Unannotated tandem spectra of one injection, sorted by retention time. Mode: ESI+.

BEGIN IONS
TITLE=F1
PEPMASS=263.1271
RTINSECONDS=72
70.0326 47
84.0144 219
86.0662 314
103.0264 139
118.0375 75
120.0546 999
121.0580 43
130.0402 48
132.0553 46
132.0761 49
133.0067 53
142.0412 151
146.0374 100
156.0552 43
170.0386 756
171.0416 128
188.0508 231
188.9993 45
END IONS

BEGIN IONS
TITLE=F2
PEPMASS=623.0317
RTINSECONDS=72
144.0570 107
217.0797 109
269.9232 56
289.9328 55
331.9456 75
351.9505 54
393.9622 177
413.9706 118
415.9658 106
455.9822 143
457.9786 50
475.9890 167
477.9849 322
540.0031 942
541.0046 112
558.0138 234
623.0316 999
END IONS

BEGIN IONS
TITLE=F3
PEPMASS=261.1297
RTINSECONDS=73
70.0330 83
84.0140 183
86.0663 291
103.0255 57
118.0396 87
120.0543 311
132.0774 61
142.0409 250
143.0473 66
144.0571 76
145.0521 60
146.0368 130
152.0847 53
169.0628 59
170.0388 999
171.0421 75
188.0502 264
198.0926 52
END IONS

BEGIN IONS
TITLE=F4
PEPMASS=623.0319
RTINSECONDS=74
144.0573 134
217.0798 90
289.9301 48
291.9272 39
331.9433 86
351.9492 58
393.9615 135
413.9673 97
415.9639 90
455.9829 145
475.9913 141
477.9851 329
540.0027 819
541.0039 97
558.0153 220
623.0314 999
END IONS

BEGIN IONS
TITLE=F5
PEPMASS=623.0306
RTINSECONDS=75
144.0572 151
217.0797 98
269.9219 48
289.9303 43
331.9433 113
351.9507 54
393.9627 174
413.9693 98
415.9642 117
455.9818 134
457.9788 46
475.9900 139
477.9856 323
540.0032 858
541.0062 96
558.0156 275
623.0316 999
END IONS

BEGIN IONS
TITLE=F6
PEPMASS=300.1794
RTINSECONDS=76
70.0337 102
72.0487 50
84.0495 56
86.0664 334
110.0438 65
116.0442 434
119.0091 35
120.0550 55
129.0769 66
130.0631 36
136.0374 999
137.0390 53
144.0571 34
157.1107 140
171.1256 27
187.0874 130
201.1042 99
229.1374 30
END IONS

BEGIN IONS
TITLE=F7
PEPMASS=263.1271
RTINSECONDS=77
86.0670 96
103.0269 110
104.0246 34
115.0272 64
118.0390 72
120.0545 999
121.0583 48
132.0564 44
142.0413 127
143.0488 34
144.0582 38
145.0536 32
146.0368 118
170.0385 663
171.0410 74
188.0502 205
188.9997 47
189.0533 36
END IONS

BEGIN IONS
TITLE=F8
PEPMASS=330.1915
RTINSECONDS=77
70.0332 308
72.0493 178
84.0147 140
86.0663 999
116.0447 489
120.0538 95
129.0763 87
130.0239 128
142.0992 168
143.0923 96
144.0563 344
152.0480 97
157.1088 96
170.0381 107
173.0685 131
185.1438 119
187.1243 327
217.1005 316
END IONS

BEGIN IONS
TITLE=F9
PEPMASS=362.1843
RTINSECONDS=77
72.0488 239
84.0146 270
86.0664 999
102.0269 213
116.0440 246
120.0541 258
140.0472 254
144.0418 971
162.0544 784
171.1283 203
173.1087 200
185.0740 188
187.1248 302
199.1628 191
200.1106 372
203.0824 211
249.0923 390
360.1893 231
END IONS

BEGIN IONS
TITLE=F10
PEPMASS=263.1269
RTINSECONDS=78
70.0332 59
84.0505 32
86.0666 131
103.0263 131
110.0432 42
115.0277 54
118.0386 60
120.0547 999
121.0594 33
132.0565 66
133.0063 34
142.0412 200
144.0567 46
146.0373 138
170.0386 682
171.0429 76
188.0509 247
188.9969 57
END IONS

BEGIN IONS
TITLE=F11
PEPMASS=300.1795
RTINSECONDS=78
70.0335 180
72.0492 67
84.0505 136
86.0665 638
98.0328 58
110.0447 117
116.0440 828
120.0539 89
129.0759 73
130.0613 79
136.0371 999
137.0376 106
144.0549 81
157.1113 380
171.1272 55
187.0878 196
201.1045 180
229.1389 89
END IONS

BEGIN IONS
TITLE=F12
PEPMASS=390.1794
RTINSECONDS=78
84.0141 222
86.0667 390
102.0268 199
116.0448 240
129.0759 131
144.0529 242
150.0690 255
164.0863 115
182.0972 141
197.1095 131
212.1090 196
215.1204 161
216.1053 249
230.1217 999
231.0816 119
307.1509 242
309.1698 311
355.1739 224
END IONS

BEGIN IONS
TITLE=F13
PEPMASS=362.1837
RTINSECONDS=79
84.0140 238
84.0508 190
86.0671 909
102.0276 425
116.0443 297
120.0544 400
129.0768 190
140.0461 285
144.0425 999
162.0535 794
171.1281 463
173.1071 188
186.0913 195
187.1241 285
200.1091 271
203.0843 362
249.0925 277
360.1904 374
END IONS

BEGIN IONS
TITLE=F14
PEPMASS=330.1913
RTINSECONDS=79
70.0330 195
86.0666 999
110.0445 104
116.0440 658
120.0537 132
124.0131 97
142.0624 119
142.0982 240
144.0561 397
152.0487 77
152.0838 98
157.1111 159
184.0407 94
185.1447 156
187.1229 345
215.1194 81
217.0790 89
217.1019 124
END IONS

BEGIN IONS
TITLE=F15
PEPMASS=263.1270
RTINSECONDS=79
70.0331 84
84.9986 71
86.0664 125
103.0257 107
104.0245 41
118.0395 100
120.0546 999
121.0578 62
132.0567 40
133.0049 64
142.0403 146
144.0567 88
145.0524 37
146.0363 119
170.0386 671
171.0428 54
188.0518 224
188.9973 53
END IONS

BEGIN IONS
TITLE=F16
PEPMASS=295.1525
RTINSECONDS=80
84.0143 117
84.0488 92
86.0666 226
91.0249 78
103.0269 56
107.0210 49
116.0444 95
119.0223 152
120.0545 999
121.0572 87
129.0774 68
130.0248 47
131.0235 53
136.0503 616
165.0333 69
166.0657 178
186.0694 130
232.0813 88
END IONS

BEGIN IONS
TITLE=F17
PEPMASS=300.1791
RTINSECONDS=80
70.0322 330
72.0492 231
84.0504 151
86.0662 999
110.0440 274
116.0444 701
120.0571 159
129.0767 218
130.0608 296
136.0368 906
144.0577 242
157.1110 389
159.0926 115
171.1288 105
185.1120 125
187.0885 107
201.1079 165
229.1377 119
END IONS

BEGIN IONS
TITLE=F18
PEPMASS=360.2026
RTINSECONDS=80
72.0492 216
84.0143 144
86.0662 999
102.0266 278
110.0437 186
116.0439 621
129.0769 196
144.0427 488
147.0518 109
156.0559 151
162.0544 403
171.1272 218
187.1234 126
199.1602 118
200.1083 184
203.0846 147
215.1199 381
227.0863 133
END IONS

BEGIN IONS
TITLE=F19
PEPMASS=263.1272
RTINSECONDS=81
70.0324 95
86.0658 108
103.0256 140
104.0258 47
110.0441 37
115.0280 46
118.0402 53
120.0546 999
121.0586 64
132.0563 45
133.0061 36
142.0416 155
144.0568 51
146.0371 138
150.0350 35
170.0386 672
171.0424 59
188.0506 193
END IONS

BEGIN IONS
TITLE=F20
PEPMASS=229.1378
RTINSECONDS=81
70.0332 422
72.0492 346
84.0505 259
85.0006 124
86.0667 554
110.0442 208
113.0776 76
116.0439 999
120.0522 93
127.0053 180
129.0750 136
141.0817 93
142.0625 87
144.0588 81
156.0567 88
158.0713 86
159.0631 79
185.0817 76
END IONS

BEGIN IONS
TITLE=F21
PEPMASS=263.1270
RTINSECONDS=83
70.0327 87
72.0492 44
84.0134 40
86.0659 146
103.0260 153
104.0252 40
115.0271 58
118.0383 95
120.0544 999
121.0572 49
132.0562 56
142.0410 142
144.0580 69
146.0361 147
150.0351 55
170.0388 637
171.0409 52
188.0501 205
END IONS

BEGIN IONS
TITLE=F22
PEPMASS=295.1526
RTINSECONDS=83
84.0149 125
84.0506 53
86.0664 121
91.0258 75
103.0276 65
110.0432 58
119.0227 103
120.0544 999
121.0564 73
129.0779 70
131.0233 39
136.0510 610
137.0556 43
165.0324 47
166.0627 132
186.0716 93
189.0532 39
232.0779 53
END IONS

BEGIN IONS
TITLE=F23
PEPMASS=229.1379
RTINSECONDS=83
70.0323 252
84.0490 160
86.0660 474
110.0444 99
116.0440 999
117.0471 103
127.0070 193
129.0767 145
130.0594 106
143.0937 76
156.0539 137
157.0805 86
170.0403 75
175.0990 96
183.0717 128
186.0881 69
211.1032 88
212.1066 82
END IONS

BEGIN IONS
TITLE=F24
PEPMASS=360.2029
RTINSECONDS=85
70.0332 94
72.0485 136
84.0138 110
86.0666 999
102.0262 165
116.0440 595
129.0774 157
144.0430 309
147.0526 121
162.0537 451
171.1285 200
173.1085 129
185.1447 137
187.1245 163
199.1608 114
200.1136 116
215.1214 226
227.0849 133
END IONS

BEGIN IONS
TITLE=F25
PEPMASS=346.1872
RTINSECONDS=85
86.0664 999
91.0251 215
116.0446 198
119.0230 163
125.9991 528
127.0059 158
144.0415 479
157.1112 140
162.0548 597
173.1074 159
183.0719 205
183.0922 143
185.0782 769
199.1604 182
201.1049 185
233.0964 123
245.0591 679
304.1345 197
END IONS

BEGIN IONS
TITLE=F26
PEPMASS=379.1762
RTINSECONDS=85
70.0332 367
72.0484 150
86.0668 165
112.0598 391
116.0441 225
120.0542 999
121.0584 154
129.0781 177
136.0509 263
144.0438 148
201.1047 147
219.1290 116
230.1229 225
249.0168 128
277.0143 159
295.1519 166
303.0547 170
318.0809 107
END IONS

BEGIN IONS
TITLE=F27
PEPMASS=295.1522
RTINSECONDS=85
70.0327 39
84.0123 109
84.0496 65
86.0660 106
91.0247 89
103.0263 50
119.0245 100
120.0550 999
129.0777 70
130.0254 44
131.0240 60
136.0513 667
147.0382 52
166.0637 169
186.0713 86
189.0554 65
221.1460 43
232.0799 76
END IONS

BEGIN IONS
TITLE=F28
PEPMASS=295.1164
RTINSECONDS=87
84.0137 114
91.0245 105
103.0262 46
107.0211 45
119.0230 127
120.0545 999
121.0572 87
131.0234 57
136.0510 543
137.0549 56
144.0549 35
144.0780 45
166.0648 144
175.0983 36
181.0771 38
186.0700 107
221.1476 55
232.0799 65
END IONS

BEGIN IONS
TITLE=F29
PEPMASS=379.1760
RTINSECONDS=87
70.0331 440
72.0493 131
86.0668 361
110.0455 223
112.0599 692
116.0441 238
120.0548 999
129.0773 137
136.0508 391
144.0444 259
144.0532 263
164.0861 200
201.1046 146
230.1226 301
249.0157 148
277.0135 244
295.1512 147
303.0538 279
END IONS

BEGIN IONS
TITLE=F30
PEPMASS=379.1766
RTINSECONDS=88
70.0324 320
86.0663 208
110.0444 185
112.0599 396
116.0458 135
120.0546 999
129.0774 130
136.0500 265
144.0419 177
164.0851 123
188.0506 118
201.1052 134
212.1135 109
230.1235 197
277.0121 178
295.1534 265
303.0562 200
318.0806 117
END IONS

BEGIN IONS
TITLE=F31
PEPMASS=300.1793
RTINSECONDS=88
70.0323 189
72.0487 95
84.0497 92
86.0663 999
104.0417 81
110.0440 132
116.0446 512
120.0544 86
127.0069 117
129.0770 129
136.0380 199
144.0563 155
156.0534 83
157.1115 539
169.0757 57
171.1256 62
197.0860 62
229.1366 117
END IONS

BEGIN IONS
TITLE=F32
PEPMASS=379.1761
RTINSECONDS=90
70.0339 967
84.0501 146
86.0663 283
102.0277 141
110.0446 235
112.0596 999
116.0434 318
120.0545 965
129.0777 195
136.0508 414
144.0449 268
164.0856 212
201.1013 154
230.1237 465
277.0145 217
295.1551 207
303.0559 180
318.0779 160
END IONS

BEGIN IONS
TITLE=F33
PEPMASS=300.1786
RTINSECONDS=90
70.0331 172
72.0495 151
84.0501 159
86.0663 999
110.0438 137
116.0441 710
120.0570 67
127.0058 103
129.0777 170
136.0388 158
141.0796 67
144.0556 264
157.1109 512
171.1272 183
175.1005 81
185.0784 82
229.1373 179
255.0953 64
END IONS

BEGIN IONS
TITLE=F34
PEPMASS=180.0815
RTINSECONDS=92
77.0079 42
84.0523 25
91.0251 82
95.0213 31
103.0262 587
120.0548 999
121.0386 51
121.0581 100
END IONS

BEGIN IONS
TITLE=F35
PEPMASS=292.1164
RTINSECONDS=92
84.0142 105
91.0254 84
103.0264 66
119.0228 90
120.0545 821
130.0398 126
131.0235 64
132.0560 92
136.0512 471
144.0565 224
144.0772 66
146.0362 462
159.0696 177
170.0383 74
186.0719 133
188.0508 999
189.0533 79
205.0788 87
END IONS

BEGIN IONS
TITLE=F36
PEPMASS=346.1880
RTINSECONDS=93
86.0664 999
102.0262 109
116.0435 181
119.0235 158
120.0547 116
125.9980 174
127.0075 158
129.0767 140
144.0443 212
157.1112 194
162.0537 299
183.0927 176
185.0785 442
199.1612 243
201.1037 242
229.1026 102
233.1316 103
245.0585 427
END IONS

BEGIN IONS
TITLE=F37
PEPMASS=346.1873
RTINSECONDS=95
72.0490 101
86.0663 999
91.0243 101
116.0440 145
119.0219 149
125.9989 212
127.0067 93
129.0764 86
134.0575 89
141.0771 93
144.0435 172
162.0533 232
183.0709 103
185.0780 403
199.1609 340
201.1045 192
217.0616 109
245.0595 286
END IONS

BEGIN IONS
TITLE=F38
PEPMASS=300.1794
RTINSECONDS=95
70.0329 228
72.0483 275
84.0501 140
86.0663 999
116.0442 650
119.0216 68
120.0553 79
125.9983 68
129.0769 215
136.0374 277
141.0787 81
144.0561 317
157.1109 695
171.1263 106
175.0688 74
175.0978 87
187.0880 97
229.1362 186
END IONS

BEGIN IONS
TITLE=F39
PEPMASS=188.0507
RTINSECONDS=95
70.0332 130
84.0506 195
91.0247 123
115.0273 844
116.0261 177
117.0264 104
118.0390 374
130.0393 77
131.0585 68
140.0256 194
142.0415 754
143.0476 238
144.0571 291
145.0398 69
146.0347 124
170.0382 999
171.0397 113
188.0508 95
END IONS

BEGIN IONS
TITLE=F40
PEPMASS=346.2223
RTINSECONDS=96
84.0128 105
86.0661 999
91.0257 104
102.0278 103
116.0442 206
119.0214 99
125.9987 224
127.0053 120
129.0762 106
144.0542 204
157.1122 100
162.0542 333
183.0929 130
185.0783 611
199.1615 228
201.1033 200
245.0584 421
304.1361 102
END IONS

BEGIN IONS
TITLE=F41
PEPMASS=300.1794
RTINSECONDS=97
70.0329 174
72.0487 318
84.0503 73
86.0661 999
104.0413 78
110.0446 151
116.0446 707
120.0538 56
129.0773 197
130.0384 76
136.0382 83
144.0568 272
157.1117 505
171.1271 185
187.0851 76
203.1187 99
254.0659 66
255.0954 72
END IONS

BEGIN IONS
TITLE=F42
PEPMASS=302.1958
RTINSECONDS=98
70.0322 136
72.0490 560
84.0502 163
86.0664 999
104.0446 101
110.0436 120
112.0587 110
116.0437 714
129.0767 179
144.0564 341
146.0361 155
157.1101 394
171.1277 384
173.1077 163
191.0826 105
202.0267 78
203.1189 81
229.1363 93
END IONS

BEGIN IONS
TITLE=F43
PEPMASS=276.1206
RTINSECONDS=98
84.0138 44
84.0508 56
86.0669 76
110.0434 71
118.0383 103
129.0769 75
130.0395 102
132.0561 93
143.0491 47
144.0572 417
145.0596 54
146.0364 510
147.0417 45
159.0689 167
170.0394 151
188.0509 999
189.0537 95
205.0793 56
END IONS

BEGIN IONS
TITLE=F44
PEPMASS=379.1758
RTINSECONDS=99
70.0333 900
86.0664 84
112.0599 999
113.0643 91
116.0442 195
120.0539 233
129.0767 119
136.0399 339
144.0413 86
144.0577 145
188.0703 87
235.1316 84
249.0161 91
268.0866 88
277.0111 94
295.1502 147
303.0563 131
318.0786 96
END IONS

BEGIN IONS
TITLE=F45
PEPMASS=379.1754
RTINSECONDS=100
70.0333 863
86.0668 65
110.0445 95
112.0600 999
113.0634 91
116.0443 179
120.0547 203
129.0775 84
136.0393 381
144.0561 95
187.1251 72
188.0490 75
188.0739 137
235.1309 65
249.0166 97
268.0891 97
277.0136 73
318.0811 66
END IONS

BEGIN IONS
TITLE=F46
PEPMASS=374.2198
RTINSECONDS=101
84.0505 197
86.0669 999
116.0434 229
129.0759 404
130.0252 160
136.0512 163
142.0983 116
144.0425 619
148.0376 231
161.0701 204
162.0535 300
170.0395 220
187.1245 179
199.1619 476
201.1050 158
215.1223 181
217.0779 130
261.1313 205
END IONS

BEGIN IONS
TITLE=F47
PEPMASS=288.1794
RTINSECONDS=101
70.0336 67
84.0499 175
86.0300 62
86.0663 999
87.0699 121
95.0587 71
104.0431 242
116.0432 221
123.0545 82
129.0767 87
142.0979 303
143.0955 306
144.0565 63
144.0792 70
157.1124 227
175.0874 217
254.0787 81
272.0854 66
END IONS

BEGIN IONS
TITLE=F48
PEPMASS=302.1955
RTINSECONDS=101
70.0327 207
72.0488 267
84.0506 88
86.0666 999
104.0424 109
110.0441 73
116.0443 454
117.0458 86
129.0773 171
130.0611 71
144.0575 205
157.1111 436
158.1137 67
171.1273 112
173.1071 308
188.0504 72
191.0838 94
202.0257 201
END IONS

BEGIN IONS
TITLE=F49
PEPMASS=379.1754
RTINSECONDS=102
70.0330 999
84.0141 69
86.0676 154
110.0437 72
112.0598 924
116.0445 179
120.0540 197
129.0769 63
136.0402 403
136.0471 441
144.0562 115
221.0845 63
235.1295 109
249.0162 84
268.0936 70
277.0141 98
303.0560 130
379.1785 63
END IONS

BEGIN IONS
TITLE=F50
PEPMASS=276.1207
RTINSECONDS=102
86.0676 52
118.0385 109
130.0413 79
132.0558 87
143.0482 32
144.0576 238
145.0614 29
146.0365 576
147.0393 38
156.0588 27
159.0697 132
169.0553 27
170.0384 127
184.0579 23
185.0890 25
188.0504 999
189.0525 107
205.0786 48
END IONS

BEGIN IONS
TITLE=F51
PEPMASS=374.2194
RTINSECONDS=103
84.0144 136
84.0498 185
86.0667 999
116.0442 211
129.0773 270
136.0509 169
144.0423 536
148.0366 184
161.0701 131
162.0538 331
170.0361 154
186.0909 116
187.1222 196
197.1460 140
199.1615 303
215.1221 142
217.0784 133
261.1289 213
END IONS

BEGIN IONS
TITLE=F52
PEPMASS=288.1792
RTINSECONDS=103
70.0326 189
84.0144 91
84.0502 138
86.0664 999
87.0709 150
100.0453 81
104.0430 314
116.0440 312
120.0559 116
129.0764 127
142.0985 300
143.0947 252
144.0555 110
144.0788 123
157.1117 319
170.0784 88
175.0890 204
254.0758 80
END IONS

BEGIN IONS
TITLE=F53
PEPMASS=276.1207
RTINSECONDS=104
84.0491 64
110.0436 44
118.0378 92
130.0406 85
132.0558 93
143.0510 48
144.0583 256
145.0588 40
146.0369 711
147.0408 83
156.0583 48
159.0689 220
160.0711 40
170.0388 118
184.0556 43
188.0509 999
189.0538 110
205.0788 99
END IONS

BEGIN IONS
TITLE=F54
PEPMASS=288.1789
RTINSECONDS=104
70.0343 135
84.0501 147
86.0665 999
103.0272 86
104.0424 295
110.0442 105
112.0599 68
116.0433 272
129.0772 227
142.0976 200
143.0939 312
144.0778 83
157.1110 198
168.0582 115
170.0731 113
175.0864 214
244.1375 69
254.0747 129
END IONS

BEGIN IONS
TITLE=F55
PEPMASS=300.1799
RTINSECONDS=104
70.0320 227
72.0485 103
84.0497 73
86.0668 999
100.0472 55
110.0436 91
116.0444 552
128.0454 84
129.0781 161
130.0402 54
136.0385 115
157.0749 60
157.1112 589
158.1173 69
172.0839 51
185.1114 103
189.0986 50
229.1382 59
END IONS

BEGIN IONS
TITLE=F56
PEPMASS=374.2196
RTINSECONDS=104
84.0140 190
84.0499 127
86.0669 999
102.0266 121
116.0446 228
129.0759 185
136.0508 170
144.0429 346
148.0369 150
162.0544 212
170.0395 183
187.1252 240
197.1099 96
197.1451 99
199.1614 271
215.1186 133
227.1584 102
261.1317 192
END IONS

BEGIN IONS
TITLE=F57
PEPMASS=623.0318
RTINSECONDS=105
289.9304 76
291.9265 43
331.9438 107
351.9522 80
353.9448 56
393.9646 200
395.9613 52
413.9704 119
415.9658 155
455.9833 175
457.9781 68
475.9889 226
477.9859 352
478.9830 48
540.0037 887
541.0073 110
558.0132 317
623.0312 999
END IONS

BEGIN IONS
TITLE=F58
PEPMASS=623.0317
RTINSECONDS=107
287.9350 42
289.9290 55
329.9477 39
331.9421 115
351.9515 80
352.9364 39
393.9626 194
395.9614 42
413.9699 114
415.9655 110
455.9804 185
457.9789 70
475.9898 220
477.9846 325
540.0028 893
541.0039 63
558.0153 356
623.0317 999
END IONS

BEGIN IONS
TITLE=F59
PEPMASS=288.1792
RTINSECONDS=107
70.0336 112
84.0485 63
86.0666 999
104.0427 180
110.0452 70
116.0438 378
129.0758 87
142.0986 219
143.0948 244
144.0578 104
144.0799 117
144.0980 85
146.0351 76
156.0584 120
157.1107 232
170.0764 190
175.0856 131
244.1352 62
END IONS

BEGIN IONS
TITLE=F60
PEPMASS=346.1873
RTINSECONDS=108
84.0144 87
86.0668 999
104.0415 83
116.0446 249
120.0537 78
129.0766 102
141.0789 99
144.0412 127
155.0584 98
157.1104 113
158.0763 112
162.0530 112
170.0387 79
187.1239 96
199.1629 119
201.1049 256
215.0857 183
215.1217 190
END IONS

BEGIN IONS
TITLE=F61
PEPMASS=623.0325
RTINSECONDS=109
269.9222 44
289.9294 63
290.9164 46
291.9256 46
331.9431 134
351.9498 78
353.9482 62
393.9631 215
413.9703 150
415.9661 159
455.9826 211
457.9828 54
475.9902 223
477.9851 393
540.0037 999
541.0069 88
558.0143 370
623.0314 988
END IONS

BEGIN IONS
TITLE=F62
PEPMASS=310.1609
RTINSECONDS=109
84.0156 94
86.0665 153
91.0239 91
95.0556 111
110.0424 106
120.0549 429
121.0645 71
129.0770 212
135.0208 71
136.0508 91
144.0401 113
156.0540 67
161.1115 58
181.0414 64
185.0780 66
197.1057 58
237.0387 61
310.1604 999
END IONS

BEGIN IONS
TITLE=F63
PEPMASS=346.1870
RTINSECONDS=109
84.0139 114
86.0665 999
102.0265 82
104.0436 85
116.0442 181
129.0780 136
141.0781 92
144.0410 118
157.1117 85
158.0774 93
170.0377 126
187.1248 82
197.1095 77
199.1611 201
201.1053 222
214.1006 96
215.0829 76
215.1214 161
END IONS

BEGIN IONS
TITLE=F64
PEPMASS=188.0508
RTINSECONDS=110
70.0325 70
84.0499 179
84.9965 57
115.0280 999
116.0256 187
117.0108 65
117.0306 82
118.0384 129
120.0588 67
134.0348 56
140.0246 320
141.0301 60
142.0417 610
143.0496 182
146.0426 72
170.0381 917
171.0443 65
188.0490 62
END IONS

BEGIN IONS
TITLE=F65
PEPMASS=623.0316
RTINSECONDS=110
289.9308 54
291.9250 41
331.9433 85
351.9491 77
393.9628 182
413.9693 118
415.9661 133
455.9810 146
457.9776 49
475.9883 224
477.9845 344
478.9826 41
540.0032 870
541.0062 82
558.0143 288
623.0318 999
END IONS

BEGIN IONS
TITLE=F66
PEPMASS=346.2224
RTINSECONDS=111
70.0327 87
84.0139 125
86.0663 999
116.0440 254
141.0796 123
144.0427 110
155.0592 84
156.0798 83
157.1117 120
158.0759 123
170.0397 107
197.1075 90
199.1615 179
201.1034 246
203.1014 85
214.0996 95
215.0861 124
215.1212 192
END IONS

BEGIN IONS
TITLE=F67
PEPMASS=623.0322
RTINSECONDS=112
289.9313 75
291.9241 43
331.9439 117
351.9500 93
353.9450 47
373.9552 52
393.9622 232
395.9560 50
413.9702 140
415.9666 142
455.9836 149
457.9740 48
475.9880 220
477.9845 311
540.0041 933
541.0047 85
558.0168 307
623.0305 999
END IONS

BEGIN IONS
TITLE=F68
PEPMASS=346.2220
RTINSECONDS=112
84.0136 208
86.0666 999
116.0440 325
120.0544 115
141.0773 112
144.0424 143
156.0780 173
157.1107 112
158.0773 82
162.0544 124
170.0385 153
197.1081 98
199.1609 316
201.1055 336
203.1048 77
214.1047 77
215.0872 104
215.1216 214
END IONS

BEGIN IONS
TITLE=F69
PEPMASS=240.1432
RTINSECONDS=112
70.0334 80
83.0176 73
84.0497 166
86.0661 91
91.0245 137
95.0563 252
97.0363 88
103.0252 80
110.0436 139
119.0588 123
120.0536 164
132.0549 159
136.0525 93
140.0830 999
156.0605 76
158.0951 259
204.9942 185
240.1443 164
END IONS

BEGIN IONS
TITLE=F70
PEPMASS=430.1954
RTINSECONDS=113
86.0663 148
116.0429 144
127.0075 142
129.0764 116
157.1115 130
185.1083 133
198.0926 83
217.1062 83
227.0868 113
291.1046 89
309.1147 737
310.1180 158
327.1265 999
328.1287 230
343.1540 86
368.1914 81
386.2021 314
387.2071 103
END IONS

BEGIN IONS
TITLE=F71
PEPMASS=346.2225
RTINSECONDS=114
84.0133 85
86.0668 999
102.0277 93
116.0435 187
129.0402 94
129.0771 75
141.0787 104
144.0414 95
156.0790 126
157.1111 75
162.0538 80
170.0388 118
197.1083 86
199.1606 189
201.1057 253
214.1013 102
215.0854 113
215.1222 119
END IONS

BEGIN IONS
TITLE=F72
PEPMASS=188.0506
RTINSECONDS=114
70.0329 38
84.9309 33
91.0226 52
109.0491 37
115.0276 999
116.0252 139
117.0272 37
118.0383 82
128.0378 45
130.0392 45
140.0250 166
141.0314 36
142.0405 559
143.0491 139
146.0376 45
168.0408 41
170.0390 744
171.0443 83
END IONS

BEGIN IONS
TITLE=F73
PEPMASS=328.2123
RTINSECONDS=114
70.0326 137
72.0490 129
86.0662 617
110.0443 145
116.0437 999
117.0487 79
120.0539 137
142.0997 78
143.0943 76
163.0392 126
175.0373 114
185.1441 368
187.1249 515
201.1064 71
215.1189 128
229.1390 101
296.1446 73
326.1572 229
END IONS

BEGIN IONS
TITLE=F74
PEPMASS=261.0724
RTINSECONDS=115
84.0503 51
84.9991 22
115.0279 50
118.0384 27
120.0551 100
129.0776 26
130.0406 31
130.0613 20
141.0773 28
142.0403 195
145.0526 78
158.0376 23
170.0386 999
171.0419 115
188.0502 311
END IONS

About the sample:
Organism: Suillus umbonatus
MS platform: impact HD
Study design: Wild mushroom fruiting bodies collected at a regional mushroom festival were profiled by untargeted LC-MS/MS to catalogue their metabolites. Samples are many different species with no treatment groups; blanks and QC runs are included.
Run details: extract: methanol; setting: wild collected, mushroom festival, rural; material: mushroom fruiting body tissue
Study: Mount Pisgah Mushrooms 2019 Samples
Tags: Mushrooms, Mount Pisgah
